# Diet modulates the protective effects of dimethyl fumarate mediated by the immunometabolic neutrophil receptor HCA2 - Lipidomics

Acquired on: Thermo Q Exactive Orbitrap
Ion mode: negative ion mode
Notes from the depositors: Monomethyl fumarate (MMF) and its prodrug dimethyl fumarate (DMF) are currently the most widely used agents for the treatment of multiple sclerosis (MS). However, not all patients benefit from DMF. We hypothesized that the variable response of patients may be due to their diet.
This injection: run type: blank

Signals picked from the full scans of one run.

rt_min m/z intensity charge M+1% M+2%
31.39 1070.797 3.1e4 - - -
31.39 1003.832 2.7e4 - - -
31.39 729.513 2.5e4 - - -
31.39 1042.808 2.5e4 - - -
31.39 908.859 2.3e4 - - -
31.39 604.919 2.3e4 - - -
31.39 1055.785 2.3e4 - - -
31.39 685.866 2.1e4 - - -
31.41 816.554 6.4e4 - - -
31.41 649.369 6.3e4 - - -
31.41 650.363 5.3e4 - - -
31.41 761.494 5.1e4 - - -
31.41 1046.748 4.1e4 - - -
31.41 1766.951 3.6e4 - - -
31.41 1239.021 3.5e4 - - -
31.41 735.460 3.3e4 - - -
31.41 1211.994 2.9e4 - - -
31.41 774.543 2.9e4 - - -
31.41 519.150 2.6e4 - - -
31.41 959.711 2.4e4 - - -
31.41 769.764 2.4e4 - - -
31.41 639.837 2.2e4 - - -
31.41 740.895 2.2e4 - - -
31.41 527.872 2.1e4 - - -
31.41 1098.866 2.0e4 - - -
31.41 701.445 2.0e4 3 105 -
31.41 957.713 1.9e4 - - -
31.41 808.837 1.8e4 - - -
31.41 672.861 1.7e4 - - -
31.43 856.801 3.0e4 - - -
31.43 674.885 2.1e4 - - -
31.43 1250.708 1.9e4 - - -
31.43 1351.145 1.8e4 - - -
31.43 656.716 1.8e4 - - -
31.45 976.847 2.5e4 - - -
31.45 1184.962 2.4e4 - - -
31.45 1223.025 2.2e4 - - -
31.45 1022.797 1.8e4 - - -
31.48 734.458 5.1e4 - - -
31.48 1277.081 3.2e4 - - -
31.48 719.860 3.0e4 - - -
31.48 753.853 2.9e4 - - -
31.48 991.810 2.8e4 - - -
31.48 1285.764 2.8e4 - - -
31.48 969.838 2.8e4 - - -
31.48 1123.773 2.6e4 - - -
31.48 848.865 2.4e4 - - -
31.48 393.172 2.2e4 - - -
31.48 896.838 1.9e4 - - -
31.50 1472.734 3.8e4 - - -
31.50 725.853 2.8e4 - - -
31.50 1269.054 2.8e4 - - -
31.50 828.849 2.3e4 - - -
31.50 928.680 2.0e4 - - -
31.50 956.710 1.9e4 - - -
31.50 964.744 1.8e4 - - -
31.53 1037.825 2.4e4 - - -
31.53 896.755 1.9e4 - - -
31.55 1334.147 2.8e4 - - -
31.55 835.856 2.5e4 - - -
31.55 1042.807 2.4e4 - - -
31.55 1264.723 2.4e4 - - -
31.55 1462.709 2.3e4 - - -
31.55 1328.732 2.0e4 - - -
31.55 780.878 1.9e4 - - -
31.55 1218.787 1.8e4 - - -
31.57 1147.817 2.9e4 - - -
31.57 1163.807 1.8e4 - - -
31.59 1055.785 2.3e4 - - -
31.59 1168.782 2.1e4 - - -
31.59 1012.839 2.1e4 - - -
31.61 821.843 3.5e4 - - -
31.61 772.884 2.9e4 - - -
31.61 1038.815 2.3e4 - - -
31.61 1364.791 2.2e4 - - -
31.61 935.800 2.0e4 - - -
31.64 782.915 2.7e4 - - -
31.64 923.823 2.5e4 - - -
31.64 1112.738 2.1e4 - - -
31.64 1194.995 2.1e4 - - -
31.64 741.732 1.9e4 - - -
31.66 760.862 2.4e4 - - -
31.66 604.873 2.0e4 - - -
31.66 1296.086 2.0e4 - - -
31.66 873.619 1.9e4 - - -
31.66 740.894 1.8e4 - - -
31.68 500.853 1.8e4 - - -
31.68 846.585 1.8e4 - - -
31.68 1156.929 1.7e4 - - -
31.68 1180.725 1.7e4 - - -
31.70 740.849 2.2e4 - - -
31.72 1095.819 3.0e4 - - -
31.72 970.826 2.8e4 - - -
31.72 1105.815 2.8e4 - - -
31.72 1366.980 2.5e4 - - -
31.72 565.801 2.0e4 3 83 -
31.72 783.105 1.9e4 - - -
31.72 837.751 1.7e4 - - -
31.75 828.850 3.5e4 - - -
31.75 1318.696 2.2e4 - - -
31.75 1196.736 2.2e4 - - -
31.75 918.891 2.1e4 - - -
31.75 723.434 2.0e4 - - -
31.75 672.861 1.8e4 - - -
31.75 453.904 1.8e4 - - -
31.77 516.796 2.5e4 - - -
31.77 812.604 2.2e4 - - -
31.77 479.803 2.1e4 - - -
31.77 877.708 2.0e4 - - -
31.79 1065.997 2.2e4 - - -
31.79 1218.786 2.1e4 - - -
31.79 928.680 1.9e4 - - -
31.81 595.860 2.2e4 - - -
31.81 896.755 1.8e4 - - -
31.81 379.156 1.7e4 - - -
31.83 669.369 2.8e4 - - -
31.83 1192.758 2.8e4 - - -
31.83 916.631 2.1e4 - - -
31.83 821.499 1.8e4 3 129 -
31.83 699.480 1.7e4 - - -
31.86 976.767 3.2e4 - - -
31.86 888.599 3.0e4 - - -
31.86 1267.053 2.7e4 - - -
31.86 1030.819 2.4e4 - - -
31.86 1037.827 2.4e4 - - -
31.86 735.460 2.4e4 - - -
31.86 1184.963 2.2e4 - - -
31.86 662.381 2.0e4 - - -
31.86 600.855 1.8e4 - - -
31.86 1137.787 1.7e4 - - -
31.88 894.843 3.5e4 - - -
31.88 851.824 2.4e4 - - -
31.88 672.908 2.4e4 - - -
31.88 502.781 2.2e4 - - -
31.88 891.723 2.1e4 - - -
31.90 1217.777 2.5e4 - - -
31.95 750.845 2.0e4 - - -
31.97 1147.817 2.2e4 - - -
31.97 785.575 1.9e4 - - -
31.97 905.738 1.7e4 - - -
31.99 696.397 5.1e4 - - -
31.99 1108.895 2.7e4 - - -
31.99 1156.930 2.4e4 - - -
31.99 1364.791 2.2e4 - - -
31.99 966.740 2.1e4 - - -
31.99 439.889 2.0e4 - - -
31.99 410.813 1.8e4 - - -
32.01 652.838 2.0e4 - - -
32.01 873.620 2.0e4 - - -
32.01 846.585 1.9e4 - - -
32.03 1082.812 3.5e4 - - -
32.03 1269.053 2.3e4 - - -
32.03 691.452 2.2e4 - - -
32.03 672.908 2.0e4 - - -
32.05 1296.804 3.0e4 - - -
32.05 919.081 2.5e4 - - -
32.05 1150.798 2.4e4 - - -
32.05 1042.806 2.1e4 - - -
32.05 834.557 1.8e4 - - -
32.08 1274.755 3.1e4 - - -
32.08 1134.795 2.8e4 - - -
32.08 840.871 2.8e4 - - -
32.08 770.865 2.5e4 - - -
32.08 1055.783 2.4e4 - - -
32.08 685.866 2.4e4 - - -
32.08 855.835 2.2e4 - - -
32.08 780.492 2.0e4 - - -
32.08 1241.023 1.8e4 - - -
32.11 1239.021 3.0e4 - - -
32.11 1306.115 2.5e4 - - -
32.11 1039.818 2.3e4 - - -
32.11 701.445 2.0e4 - - -
32.11 918.891 1.9e4 - - -
32.13 1095.818 2.9e4 - - -
32.13 729.477 2.6e4 - - -
32.13 991.811 2.2e4 - - -
32.13 718.764 2.1e4 - - -
32.13 716.461 2.1e4 - - -
32.13 783.106 2.1e4 - - -
32.13 1098.867 1.9e4 - - -
32.15 741.732 2.2e4 - - -
32.15 809.720 2.2e4 - - -
32.17 987.799 2.6e4 - - -
32.17 1060.763 2.5e4 - - -
32.17 692.448 2.4e4 - - -
32.17 760.862 2.3e4 - - -
32.17 639.837 2.1e4 - - -
32.19 1250.707 3.0e4 - - -
32.19 1266.986 2.1e4 - - -
32.19 1022.794 2.1e4 - - -
32.19 682.858 1.9e4 - - -
32.21 1540.720 2.4e4 - - -
32.21 719.860 2.4e4 - - -
32.21 604.919 2.4e4 - - -
32.21 297.153 2.3e4 - - -
32.21 928.679 2.2e4 - - -
32.21 492.916 2.2e4 - - -
32.21 697.400 2.1e4 - - -
32.21 821.499 2.0e4 - - -
32.23 1147.818 2.8e4 - - -
